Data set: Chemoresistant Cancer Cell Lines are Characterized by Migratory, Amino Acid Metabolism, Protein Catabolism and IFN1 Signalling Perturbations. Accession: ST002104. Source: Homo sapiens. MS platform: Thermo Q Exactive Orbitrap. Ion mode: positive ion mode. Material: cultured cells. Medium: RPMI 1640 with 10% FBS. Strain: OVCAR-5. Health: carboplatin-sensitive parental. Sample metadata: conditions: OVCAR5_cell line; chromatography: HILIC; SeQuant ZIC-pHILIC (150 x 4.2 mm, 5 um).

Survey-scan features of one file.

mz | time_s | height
180.9040 | 1050 | 7.9e5
146.9996 | 1050 | 7.3e5
94.9295 | 1051 | 1.2e6
276.1956 | 1051 | 1.1e6
277.2296 | 1051 | 6.7e5
147.9775 | 1052 | 1.5e6
697.5394 | 1052 | 7.7e5
146.9850 | 1054 | 1.8e6
337.1715 | 1054 | 1.2e6
387.2486 | 1054 | 8.9e5
417.7748 | 1054 | 8.7e5
340.2169 | 1054 | 6.7e5
413.2882 | 1054 | 6.2e5
211.9130 | 1054 | 6.0e5
144.9940 | 1055 | 2.9e6
146.9896 | 1055 | 1.5e6
200.8939 | 1056 | 8.8e5
327.8466 | 1056 | 8.7e5
144.9578 | 1057 | 1.5e6
300.2037 | 1057 | 5.7e5
162.9844 | 1058 | 7.0e5
277.1029 | 1058 | 6.4e5
144.9917 | 1059 | 3.2e6
282.8396 | 1059 | 6.1e5
144.9630 | 1063 | 2.0e6
147.0031 | 1063 | 8.9e5
106.0864 | 1064 | 2.7e6
145.0048 | 1064 | 2.0e6
146.9925 | 1064 | 1.0e6
189.1791 | 1065 | 5.6e5
96.9278 | 1067 | 2.2e6
171.1491 | 1067 | 6.0e5
104.1071 | 1068 | 2.6e6
176.0917 | 1068 | 2.5e6
617.9472 | 1068 | 5.9e5
706.0815 | 1068 | 5.8e5
471.3749 | 1069 | 2.5e6
261.0231 | 1069 | 1.2e6
398.1678 | 1069 | 1.1e6
162.8996 | 1069 | 1.5e6
259.0249 | 1070 | 2.4e6
145.0018 | 1071 | 1.6e6
144.9666 | 1071 | 1.5e6
265.1117 | 1071 | 1.1e6
617.8236 | 1071 | 7.4e5
146.9644 | 1071 | 6.3e5
174.8960 | 1072 | 1.5e6
96.9279 | 1074 | 3.2e6
146.9706 | 1074 | 8.3e5
249.0716 | 1074 | 6.2e5
260.8574 | 1076 | 1.4e6
360.8137 | 1076 | 1.3e6
472.3761 | 1077 | 6.1e5
412.1926 | 1079 | 5.6e5
145.0264 | 1080 | 7.9e5
298.8132 | 1082 | 2.2e6
212.8519 | 1082 | 1.4e6
622.7263 | 1082 | 1.2e6
460.7704 | 1082 | 9.3e5
250.8076 | 1082 | 9.2e5
216.8678 | 1083 | 2.5e6
288.0068 | 1083 | 9.0e5
266.1347 | 1083 | 6.8e5
144.9586 | 1085 | 1.5e6
146.9564 | 1085 | 7.3e5
360.2386 | 1086 | 1.7e6
617.8226 | 1086 | 6.8e5
188.1158 | 1087 | 9.4e5
422.8142 | 1088 | 7.4e5
354.7799 | 1088 | 6.2e5
514.6998 | 1089 | 8.7e5
680.6507 | 1089 | 5.6e5
842.6075 | 1090 | 7.8e5
176.8916 | 1090 | 7.7e5
660.6814 | 1090 | 6.4e5
218.8660 | 1090 | 6.0e5
375.2232 | 1090 | 5.8e5
522.7707 | 1091 | 7.9e5
176.8693 | 1092 | 1.7e6
542.7421 | 1092 | 6.3e5
414.7430 | 1093 | 3.0e6
452.6985 | 1093 | 1.3e6
372.7515 | 1094 | 1.6e6
416.7417 | 1094 | 1.5e6
398.7695 | 1094 | 7.3e5
976.5221 | 1094 | 7.0e5
318.7838 | 1094 | 6.3e5
978.5202 | 1094 | 6.2e5
540.7434 | 1096 | 2.7e6
145.0015 | 1096 | 1.7e6
168.9226 | 1096 | 1.3e6
144.9604 | 1096 | 1.1e6
778.6091 | 1096 | 1.1e6
147.0015 | 1096 | 7.3e5
176.9015 | 1096 | 6.0e5
676.6558 | 1097 | 2.8e6
740.6550 | 1097 | 1.9e6
876.5675 | 1097 | 1.4e6
642.6975 | 1097 | 1.1e6
454.6981 | 1097 | 6.3e5
411.1889 | 1098 | 2.4e6
493.3002 | 1098 | 1.1e6
938.5675 | 1098 | 1.0e6
198.9230 | 1098 | 7.9e5
234.8398 | 1099 | 2.8e6
718.4701 | 1099 | 2.0e6
578.6988 | 1099 | 1.2e6
170.9206 | 1099 | 6.9e5
1076.4806 | 1099 | 6.1e5
576.7004 | 1100 | 2.1e6
878.5648 | 1100 | 1.0e6
838.6119 | 1100 | 2.3e6
776.6118 | 1100 | 1.7e6
144.9634 | 1100 | 1.6e6
251.0543 | 1100 | 1.2e6
639.7029 | 1100 | 8.1e5
176.8499 | 1100 | 6.3e5
340.8295 | 1101 | 2.9e6
380.7845 | 1101 | 8.4e5
144.9378 | 1101 | 8.4e5
940.5636 | 1101 | 7.6e5
472.3214 | 1101 | 6.9e5
442.7850 | 1101 | 5.8e5
478.7425 | 1102 | 3.0e6
480.7415 | 1102 | 6.2e5
238.8756 | 1103 | 1.9e6
300.8116 | 1103 | 7.9e5
440.7865 | 1104 | 2.8e6
840.6106 | 1104 | 1.8e6
176.8631 | 1104 | 8.0e5
94.9321 | 1104 | 8.0e5
243.9806 | 1105 | 1.0e6
738.6568 | 1106 | 3.4e6
180.8715 | 1107 | 2.1e6
140.9176 | 1109 | 8.2e5
360.7389 | 1109 | 5.9e5
742.6533 | 1110 | 5.6e5
719.4685 | 1112 | 9.0e5
147.0012 | 1112 | 7.6e5
145.0023 | 1113 | 1.9e6
144.9666 | 1113 | 1.3e6
706.2239 | 1113 | 7.1e5
144.9584 | 1114 | 1.0e6
624.7247 | 1116 | 5.8e5
132.1214 | 1120 | 1.1e6
145.0046 | 1123 | 1.3e6
618.0726 | 1123 | 1.1e6
230.9902 | 1126 | 2.7e6
114.0915 | 1126 | 1.9e6
306.9019 | 1126 | 8.2e5
512.7129 | 1126 | 5.7e5
350.7534 | 1127 | 1.2e6
268.8084 | 1128 | 2.3e6
268.9458 | 1128 | 1.3e6
214.8402 | 1128 | 9.5e5
174.8865 | 1129 | 2.8e6
146.9644 | 1129 | 6.8e5
270.8065 | 1129 | 6.6e5
206.1520 | 1130 | 1.3e6
146.9707 | 1130 | 8.9e5
144.9278 | 1131 | 8.1e5
378.2148 | 1131 | 7.1e5
252.0477 | 1131 | 1.5e6
210.0609 | 1131 | 7.1e5
146.9573 | 1133 | 6.9e5
144.9941 | 1135 | 2.0e6
176.8690 | 1135 | 7.8e5
618.0723 | 1137 | 6.7e5
617.9473 | 1139 | 7.1e5
229.1814 | 1140 | 6.0e5
145.0261 | 1141 | 6.9e5
276.1958 | 1141 | 1.0e6
144.9625 | 1143 | 2.0e6
146.9603 | 1143 | 8.8e5
681.5162 | 1145 | 1.2e6
146.9573 | 1145 | 6.9e5
144.9977 | 1146 | 1.6e6
146.9962 | 1146 | 7.3e5
145.0053 | 1148 | 1.3e6
147.0036 | 1148 | 6.8e5
144.9940 | 1150 | 2.6e6
146.9925 | 1150 | 1.2e6
618.0720 | 1152 | 6.2e5
144.9360 | 1153 | 8.8e5
706.0823 | 1153 | 5.6e5
147.0033 | 1155 | 7.7e5
132.9648 | 1156 | 3.0e6
123.9644 | 1156 | 2.4e6
106.0864 | 1156 | 1.6e6
146.9682 | 1156 | 1.4e6
123.0554 | 1156 | 1.0e6
145.0042 | 1159 | 1.7e6
205.1548 | 1159 | 1.5e6
146.9706 | 1160 | 7.1e5
714.8915 | 1163 | 7.5e5
145.0295 | 1167 | 7.6e5
696.5370 | 1168 | 1.5e6
260.1969 | 1170 | 7.3e5
146.9961 | 1170 | 6.4e5
331.2538 | 1171 | 1.0e6
387.2485 | 1172 | 9.6e5
209.9148 | 1172 | 6.8e5
341.7637 | 1173 | 1.8e6
227.6770 | 1175 | 8.1e5
340.2168 | 1176 | 6.5e5
145.0064 | 1177 | 8.1e5
145.0261 | 1177 | 7.6e5
145.0008 | 1178 | 2.2e6
147.0000 | 1178 | 1.1e6
146.9579 | 1178 | 9.7e5
705.9388 | 1179 | 7.0e5
706.2247 | 1180 | 8.0e5
766.8516 | 1181 | 7.4e5
706.3683 | 1182 | 7.5e5
146.9897 | 1185 | 1.2e6
714.5584 | 1185 | 6.4e5
349.7664 | 1185 | 5.7e5
617.9476 | 1187 | 1.6e6
706.0818 | 1187 | 9.7e5
300.2038 | 1187 | 5.7e5
618.0730 | 1188 | 1.7e6
618.1981 | 1188 | 1.1e6
664.6743 | 1189 | 6.6e5
146.9681 | 1191 | 7.1e5
618.4490 | 1191 | 6.2e5
617.8229 | 1192 | 1.2e6
277.2294 | 1192 | 7.2e5
712.0775 | 1192 | 6.8e5
413.2882 | 1192 | 6.0e5
144.9595 | 1194 | 1.7e6
349.2645 | 1195 | 1.1e6
712.2922 | 1195 | 9.6e5
144.9665 | 1195 | 9.5e5
712.2222 | 1196 | 5.7e5
374.2365 | 1197 | 2.2e6
617.6962 | 1197 | 7.1e5
711.9354 | 1197 | 5.6e5
712.1496 | 1199 | 7.1e5
144.9343 | 1199 | 6.3e5
621.8187 | 1201 | 6.7e5
599.4015 | 1202 | 1.3e6
146.9961 | 1202 | 5.7e5
144.9726 | 1203 | 1.2e6
106.0864 | 1203 | 1.1e6
340.3025 | 1203 | 5.6e5
276.7277 | 1207 | 1.6e6
224.1281 | 1209 | 2.5e6
144.9632 | 1209 | 1.4e6
145.0042 | 1209 | 1.2e6
144.9276 | 1209 | 1.0e6
257.1521 | 1209 | 6.4e5
710.2207 | 1210 | 2.0e6
618.3234 | 1210 | 9.7e5
766.9289 | 1210 | 6.1e5
664.6738 | 1211 | 8.7e5
308.0909 | 1212 | 1.5e6
710.5060 | 1212 | 8.6e5
828.5896 | 1212 | 6.5e5
710.0774 | 1213 | 2.9e6
234.0771 | 1213 | 2.4e6
360.0326 | 1213 | 1.9e6
344.0585 | 1213 | 1.5e6
145.0269 | 1213 | 6.1e5
370.2527 | 1214 | 6.4e5
243.1580 | 1215 | 1.2e6
827.7547 | 1215 | 6.2e5
828.7567 | 1215 | 5.6e5
185.1284 | 1216 | 1.2e6
369.2492 | 1217 | 2.6e6
828.2560 | 1217 | 1.2e6
828.0883 | 1218 | 1.3e6
357.2494 | 1219 | 1.5e6
179.1284 | 1219 | 7.2e5
621.3182 | 1220 | 2.1e6
712.1494 | 1220 | 8.1e5
712.0780 | 1220 | 7.6e5
144.9344 | 1220 | 5.7e5
709.9342 | 1221 | 2.5e6
621.0683 | 1221 | 8.7e5
827.9213 | 1222 | 8.0e5
709.7913 | 1223 | 2.2e6
621.5691 | 1223 | 1.6e6
710.3636 | 1223 | 1.6e6
145.0014 | 1224 | 1.6e6
144.9666 | 1224 | 1.1e6
146.9999 | 1224 | 6.9e5
621.6941 | 1225 | 1.1e6
120.9823 | 1225 | 7.1e5
664.6077 | 1227 | 6.8e5
712.2937 | 1228 | 9.9e5
621.4437 | 1232 | 2.1e6
709.6482 | 1232 | 9.2e5
712.2208 | 1233 | 6.4e5
144.9382 | 1235 | 5.9e5
145.0015 | 1236 | 1.2e6
621.1927 | 1238 | 1.5e6
144.9727 | 1238 | 1.1e6
621.6945 | 1241 | 1.2e6
298.1872 | 1241 | 6.8e5
106.0864 | 1242 | 1.0e6
166.9802 | 1242 | 8.3e5
617.8228 | 1243 | 8.9e5
97.9915 | 1243 | 7.4e5
144.9590 | 1244 | 5.9e5
664.6069 | 1248 | 5.8e5
216.6319 | 1248 | 5.6e5
710.6496 | 1249 | 6.0e5
164.9815 | 1252 | 1.3e6
701.4920 | 1256 | 1.3e6
175.1191 | 1256 | 1.3e6
106.0864 | 1257 | 9.2e5
144.9666 | 1259 | 7.3e5
145.0014 | 1261 | 8.4e5
252.1630 | 1267 | 1.2e6
617.9474 | 1269 | 7.7e5
134.1005 | 1270 | 3.2e6
177.0870 | 1271 | 1.1e6
162.9845 | 1272 | 1.9e6
155.0791 | 1272 | 1.6e6
117.0740 | 1273 | 1.4e6
344.1846 | 1273 | 1.1e6
144.9631 | 1274 | 1.1e6
145.0046 | 1274 | 8.4e5
709.7915 | 1275 | 1.2e6
344.1455 | 1277 | 8.6e5
621.0674 | 1278 | 5.8e5
685.2808 | 1280 | 7.8e5
141.1136 | 1283 | 1.5e6
145.0016 | 1283 | 8.7e5
161.1285 | 1285 | 2.8e6
139.0180 | 1285 | 8.3e5
144.9665 | 1286 | 6.2e5
142.9481 | 1289 | 8.4e5
144.9611 | 1299 | 6.6e5
189.1346 | 1306 | 9.4e5
358.2005 | 1314 | 6.2e5
155.1270 | 1317 | 2.5e6
169.0947 | 1317 | 8.4e5
130.0864 | 1318 | 3.0e6
276.7276 | 1329 | 1.2e6
97.9915 | 1329 | 7.5e5
331.2541 | 1329 | 6.8e5
97.9915 | 1379 | 7.2e5
709.9341 | 1381 | 7.0e5
175.0900 | 1382 | 9.9e5
175.0605 | 1384 | 7.4e5
175.0983 | 1388 | 1.2e6
175.1442 | 1389 | 1.4e6
621.4430 | 1389 | 5.6e5
177.1236 | 1391 | 1.8e6
175.1398 | 1391 | 1.6e6
158.0925 | 1392 | 2.4e6
175.1800 | 1392 | 9.6e5
197.1009 | 1393 | 1.8e6
349.2305 | 1394 | 1.8e6
116.0708 | 1394 | 1.5e6
710.3635 | 1394 | 5.7e5
130.0975 | 1394 | 1.5e6
175.1031 | 1395 | 2.8e6
175.1317 | 1395 | 1.9e6
621.5691 | 1395 | 5.9e5
621.1919 | 1396 | 6.7e5
710.2198 | 1396 | 6.3e5
175.0857 | 1399 | 6.8e5
175.0542 | 1400 | 5.7e5
621.3180 | 1401 | 6.0e5
710.0773 | 1402 | 8.6e5
709.7894 | 1402 | 8.6e5
175.0937 | 1404 | 2.3e6
144.9623 | 1404 | 6.8e5
175.1438 | 1414 | 6.7e5
144.9941 | 1416 | 5.6e5
189.1346 | 1425 | 1.5e6
621.3188 | 1439 | 6.0e5
97.9915 | 1461 | 6.5e5
178.0862 | 1491 | 6.2e5
168.0690 | 1514 | 7.1e5
212.0872 | 1516 | 1.8e6
123.9549 | 1558 | 1.5e6
125.9537 | 1558 | 1.0e6
121.9581 | 1559 | 2.6e6
185.1537 | 1559 | 7.2e5
220.1906 | 1566 | 1.0e6
138.9846 | 1579 | 6.3e5
120.9823 | 1584 | 6.5e5
212.0873 | 1601 | 1.9e6
97.9915 | 1603 | 6.5e5
234.0771 | 1612 | 1.8e6
709.9340 | 1618 | 6.2e5
161.0963 | 1619 | 8.8e5
298.8475 | 1620 | 1.0e6
274.9317 | 1620 | 9.4e5
104.0707 | 1620 | 8.9e5
165.0548 | 1620 | 8.1e5
196.9544 | 1620 | 6.6e5
302.8441 | 1620 | 5.9e5
411.7800 | 1621 | 3.5e6
210.8989 | 1621 | 2.9e6
171.1129 | 1621 | 2.6e6
219.8991 | 1621 | 2.5e6
